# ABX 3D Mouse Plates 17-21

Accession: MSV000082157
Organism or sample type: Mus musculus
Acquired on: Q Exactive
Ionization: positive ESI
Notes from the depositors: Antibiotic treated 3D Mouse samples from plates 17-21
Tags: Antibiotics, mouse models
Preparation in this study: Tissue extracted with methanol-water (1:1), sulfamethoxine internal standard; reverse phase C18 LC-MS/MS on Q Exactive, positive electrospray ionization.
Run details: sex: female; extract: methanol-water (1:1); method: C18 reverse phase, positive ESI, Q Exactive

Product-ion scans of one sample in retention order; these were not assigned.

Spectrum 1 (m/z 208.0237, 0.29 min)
[184.012, 100]
[208.024, 51]
[166.002, 40]
[147.025, 7]
[185.013, 6]
[190.013, 4]
[181.997, 4]
[167.003, 3]

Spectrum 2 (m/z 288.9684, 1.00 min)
[288.968, 100]
[186.022, 14]
[140.016, 9]
[137.855, 7]
[231.784, 6]

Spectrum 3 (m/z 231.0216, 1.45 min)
[105.033, 100]
[209.985, 55]
[182.974, 34]
[227.996, 21]
[81.034, 15]
[72.937, 14]
[191.974, 13]
[134.060, 13]
[200.984, 8]
[90.948, 4]
[221.985, 4]
[157.076, 4]
[102.961, 3]

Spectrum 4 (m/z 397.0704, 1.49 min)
[210.044, 100]
[192.033, 72]
[254.033, 65]
[236.023, 62]
[327.101, 23]
[228.055, 16]
[397.070, 11]
[56.965, 6]
[211.047, 4]
[272.045, 3]
[218.012, 3]

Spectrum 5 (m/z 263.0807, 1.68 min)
[263.081, 100]
[196.054, 41]
[105.033, 11]
[55.960, 4]

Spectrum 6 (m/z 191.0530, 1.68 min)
[162.055, 100]
[163.058, 21]
[191.053, 11]
[172.942, 4]

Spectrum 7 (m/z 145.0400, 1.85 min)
[122.019, 100]
[84.960, 21]
[121.966, 12]
[97.008, 7]
[126.955, 7]
[104.009, 4]
[78.997, 3]

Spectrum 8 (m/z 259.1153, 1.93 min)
[259.115, 100]
[187.094, 28]
[179.070, 24]
[192.033, 7]
[210.044, 6]
[200.129, 6]
[80.055, 6]
[217.992, 5]
[50.007, 5]
[51.009, 5]

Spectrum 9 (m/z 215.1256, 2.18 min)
[215.125, 100]
[72.081, 24]
[70.065, 7]
[84.915, 5]
[102.002, 5]

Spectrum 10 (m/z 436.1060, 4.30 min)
[260.074, 100]
[245.050, 33]
[261.076, 10]
[436.107, 4]
[232.148, 3]

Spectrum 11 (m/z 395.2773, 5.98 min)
[395.277, 100]
[359.318, 3]
[179.143, 2]
[263.951, 2]
[195.048, 2]

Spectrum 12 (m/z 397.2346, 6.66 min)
[397.235, 100]
[115.964, 5]
[184.073, 5]
[145.100, 3]

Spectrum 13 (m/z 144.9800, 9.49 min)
[121.966, 100]
[62.929, 21]
[103.956, 12]
[144.982, 5]

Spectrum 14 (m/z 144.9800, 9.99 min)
[121.966, 100]
[62.929, 21]
[103.956, 13]
[144.982, 5]

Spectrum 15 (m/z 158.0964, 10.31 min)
[158.097, 100]
[90.976, 39]
[117.960, 8]
[99.133, 5]
[75.031, 4]
[52.045, 4]

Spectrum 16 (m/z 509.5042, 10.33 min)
[254.247, 100]
[282.278, 61]
[281.295, 32]
[253.264, 14]
[271.274, 12]
[299.306, 12]
[451.987, 8]
[255.250, 7]
[207.102, 7]
[300.675, 7]
[218.991, 7]
[131.151, 7]
[208.239, 6]
[64.091, 6]

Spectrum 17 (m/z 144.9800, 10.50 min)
[121.966, 100]
[62.929, 20]
[103.955, 11]
[144.982, 5]

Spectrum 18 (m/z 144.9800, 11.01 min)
[121.966, 100]
[62.929, 19]
[103.956, 13]
[144.982, 5]

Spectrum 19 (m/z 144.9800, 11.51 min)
[121.966, 100]
[62.929, 20]
[103.956, 12]
[144.982, 5]

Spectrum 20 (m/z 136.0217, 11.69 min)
[136.022, 100]
[93.070, 2]
